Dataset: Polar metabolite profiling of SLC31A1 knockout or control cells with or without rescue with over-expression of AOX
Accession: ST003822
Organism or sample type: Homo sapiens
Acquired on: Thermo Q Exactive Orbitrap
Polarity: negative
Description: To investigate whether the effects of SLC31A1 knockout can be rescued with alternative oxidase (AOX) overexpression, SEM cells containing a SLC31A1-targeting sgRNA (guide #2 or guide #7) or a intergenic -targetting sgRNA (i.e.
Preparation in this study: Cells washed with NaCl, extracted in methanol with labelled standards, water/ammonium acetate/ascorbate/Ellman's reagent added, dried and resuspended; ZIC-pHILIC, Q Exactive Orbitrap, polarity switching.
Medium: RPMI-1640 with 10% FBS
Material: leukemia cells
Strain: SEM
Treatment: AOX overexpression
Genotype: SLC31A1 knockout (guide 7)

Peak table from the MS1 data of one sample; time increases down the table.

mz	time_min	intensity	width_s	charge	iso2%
151.994	5.58	5.5e5	9	-	-
189.979	5.58	4.9e5	9	-	-
273.999	5.58	3.3e5	7	-	-
338.958	5.61	8.7e5	18	-	-
353.975	5.61	6.4e5	15	-	-
234.985	5.61	6.1e5	6	-	-
277.991	5.63	1.0e6	9	-	-
759.974	5.63	8.0e5	9	-	-
262.983	5.63	4.3e5	6	-	-
235.978	5.63	4.3e5	9	-	-
395.182	5.66	1.2e6	3	-	-
87.997	5.66	1.0e6	7	-	-
154.996	5.66	9.2e5	15	-	-
306.844	5.66	4.5e5	6	-	-
258.018	5.68	9.0e5	16	-	-
396.022	5.68	6.5e5	12	-	-
141.019	5.68	1.4e6	21	-	-
177.979	5.68	8.2e5	24	-	-
230.995	5.68	5.4e5	10	-	-
198.986	5.68	5.1e5	13	-	-
277.009	5.68	4.3e5	3	-	-
94.996	5.71	1.2e6	25	-	-
108.004	5.71	7.7e5	36	-	-
102.020	5.73	7.0e5	13	-	-
184.023	5.73	6.5e5	18	-	-
185.965	5.73	4.3e5	7	-	-
106.996	5.75	1.3e6	10	-	-
128.035	5.75	6.7e5	13	-	-
71.014	5.75	6.3e5	12	-	-
88.106	5.75	5.3e5	9	-	-
168.046	5.75	5.1e5	10	-	-
307.131	5.75	3.9e5	3	-	-
395.914	5.77	8.0e5	19	-	-
391.034	5.77	6.0e5	9	-	-
201.002	5.78	5.9e5	18	-	-
90.028	5.78	4.5e5	7	-	-
394.765	5.80	1.1e6	6	-	-
258.095	5.80	9.5e5	3	-	-
394.881	5.80	8.3e5	5	-	-
190.036	5.80	1.4e6	36	-	-
197.977	5.80	8.1e5	18	-	-
306.843	5.80	4.4e5	6	-	-
234.970	5.80	3.7e5	4	-	-
586.993	5.82	1.1e6	46	-	-
303.957	5.82	2.7e5	10	-	-
174.002	5.83	7.7e5	25	-	-
415.011	5.83	7.1e5	9	-	-
75.009	5.83	5.1e5	7	-	-
230.995	5.83	5.0e5	7	-	-
395.167	5.85	1.2e6	6	-	-
87.996	5.85	9.9e5	7	-	-
201.021	5.85	9.0e5	16	-	-
258.088	5.85	9.0e5	6	-	-
87.009	5.85	5.5e5	7	-	-
85.030	5.88	1.1e6	15	-	-
175.486	5.88	7.6e5	9	-	-
111.994	5.88	5.5e5	10	-	-
83.014	5.88	4.7e5	13	-	-
78.906	5.88	4.3e5	24	-	-
152.985	5.90	9.2e5	10	-	-
179.996	5.90	6.9e5	6	-	-
122.025	5.90	6.7e5	28	-	-
147.020	5.90	6.7e5	7	-	-
200.013	5.90	5.8e5	19	-	-
234.970	5.90	4.5e5	6	-	-
76.748	5.90	4.1e5	21	-	-
145.014	5.93	1.1e6	49	-	-
259.970	5.93	8.1e5	27	-	-
759.975	5.93	7.7e5	13	-	-
88.107	5.93	5.3e5	7	-	-
335.017	5.95	4.2e5	3	-	-
87.996	5.95	1.0e6	6	-	-
391.034	5.95	7.8e5	4	-	-
234.985	5.95	6.4e5	4	-	-
167.988	5.95	5.6e5	31	-	-
270.042	5.95	3.2e5	6	-	-
258.026	5.97	5.7e5	5	-	-
307.004	5.98	1.1e6	7	-	-
154.995	5.98	8.4e5	7	-	-
156.001	5.98	6.3e5	6	-	-
87.009	5.98	5.4e5	19	-	-
246.023	5.98	5.0e5	9	-	-
152.985	6.00	9.6e5	6	-	-
134.007	6.00	8.7e5	22	-	-
198.002	6.00	7.2e5	15	-	-
205.974	6.00	5.3e5	19	-	-
594.978	6.02	4.2e5	6	-	-
214.987	6.03	1.0e6	13	-	-
121.030	6.03	8.9e5	21	-	-
123.986	6.03	7.7e5	15	-	-
228.951	6.03	7.3e5	10	-	-
212.018	6.03	4.5e5	6	-	-
277.991	6.05	1.2e6	13	-	-
395.914	6.05	8.8e5	49	-	-
229.962	6.05	3.4e5	13	-	-
306.967	6.05	1.0e6	6	-	-
106.996	6.08	1.5e6	9	-	-
257.873	6.08	1.2e6	7	-	-
124.987	6.08	8.8e5	16	-	-
154.996	6.08	7.6e5	6	-	-
150.002	6.08	5.5e5	6	-	-
176.984	6.08	3.7e5	6	-	-
85.030	6.10	7.8e5	7	-	-
458.909	6.10	3.9e5	4	-	-
111.994	6.13	4.4e5	6	-	-
154.048	6.13	3.8e5	21	-	-
88.107	6.15	4.8e5	12	-	-
194.011	6.15	3.6e5	6	-	-
379.979	6.17	2.4e5	6	-	-
287.042	6.17	5.2e5	10	-	-
429.937	6.19	3.9e5	9	-	-
399.965	6.19	3.7e5	6	-	-
258.091	6.20	1.1e6	9	-	-
394.751	6.20	1.1e6	6	-	-
416.947	6.20	8.4e5	49	-	-
149.998	6.20	3.0e5	6	-	-
391.034	6.22	7.8e5	4	-	-
257.868	6.22	6.9e5	8	-	-
307.015	6.22	5.4e5	19	-	-
822.914	6.22	5.5e5	6	-	-
106.996	6.25	1.2e6	12	-	-
87.997	6.25	8.7e5	9	-	-
88.107	6.25	4.5e5	18	-	-
394.883	6.29	6.3e5	4	-	-
277.996	6.30	9.7e5	6	-	-
152.985	6.30	7.1e5	9	-	-
189.992	6.30	5.9e5	10	-	-
135.030	6.30	4.7e5	7	-	-
353.974	6.30	4.2e5	7	-	-
156.996	6.30	4.1e5	10	-	-
107.991	6.32	1.1e6	27	-	-
198.002	6.32	8.1e5	13	-	-
229.016	6.32	6.9e5	9	-	-
154.996	6.32	6.9e5	16	-	-
178.988	6.32	4.5e5	6	-	-
351.012	6.32	4.3e5	3	-	-
76.748	6.32	2.6e5	10	-	-
152.985	6.35	9.5e5	10	-	-
88.107	6.35	5.5e5	6	-	-
156.002	6.35	5.3e5	22	-	-
197.481	6.35	4.8e5	9	-	-
153.946	6.35	4.0e5	30	-	-
395.052	6.37	8.5e5	9	-	-
395.995	6.37	1.0e6	28	-	-
307.001	6.37	6.8e5	7	-	-
184.023	6.37	4.7e5	9	-	-
108.003	6.37	4.6e5	15	-	-
306.957	6.39	7.0e5	7	-	-
257.945	6.39	6.6e5	27	-	-
307.130	6.39	4.0e5	3	-	-
307.004	6.40	1.1e6	12	-	-
112.988	6.40	8.3e5	33	-	-
214.995	6.40	5.0e5	7	-	-
310.978	6.40	3.3e5	6	-	-
795.942	6.42	6.9e5	21	-	-
272.003	6.42	6.0e5	11	-	-
225.997	6.42	5.7e5	9	-	-
257.938	6.42	3.7e5	4	-	-
394.883	6.44	8.2e5	7	-	-
201.021	6.45	7.4e5	21	-	-
258.004	6.47	8.8e5	16	-	-
396.022	6.47	6.9e5	20	-	-
307.015	6.47	5.2e5	14	-	-
87.996	6.47	1.5e6	6	-	-
152.985	6.47	1.1e6	17	-	-
154.996	6.47	8.2e5	21	-	-
177.979	6.50	6.1e5	17	-	-
88.107	6.50	4.5e5	14	-	-
234.985	6.52	4.0e5	5	-	-
87.997	6.55	1.2e6	8	-	-
229.016	6.60	4.4e5	3	-	-
394.897	6.64	1.1e6	8	-	-
395.174	6.65	1.0e6	3	-	-
813.927	6.65	4.8e5	13	-	-
379.979	6.65	3.0e5	33	-	-
310.978	6.65	2.0e5	6	-	-
122.025	6.67	5.8e5	27	-	-
198.015	6.67	4.0e5	19	-	-
138.989	6.67	2.7e5	6	-	-
276.017	6.70	7.7e5	22	-	-
175.010	6.70	2.2e5	13	-	-
161.036	6.70	1.9e5	8	-	-
759.976	6.72	5.5e5	21	-	-
217.021	6.72	5.3e5	18	-	-
584.978	6.72	5.3e5	12	-	-
154.003	6.72	4.6e5	6	-	-
395.167	6.75	4.6e5	4	-	-
106.996	6.75	3.9e5	10	-	-
136.041	6.75	2.6e5	61	-	-
378.970	6.75	2.3e5	9	-	-
115.040	6.75	1.9e5	6	-	-
399.961	6.75	1.8e5	4	-	-
394.748	6.77	3.8e5	6	-	-
321.002	6.77	1.5e6	15	-	-
333.047	6.77	1.1e6	14	1	-
129.039	6.77	1.0e6	10	-	-
247.063	6.77	9.4e5	5	-	-
163.061	6.77	9.0e5	12	-	-
121.030	6.77	8.1e5	75	-	-
760.970	6.77	6.1e5	10	-	-
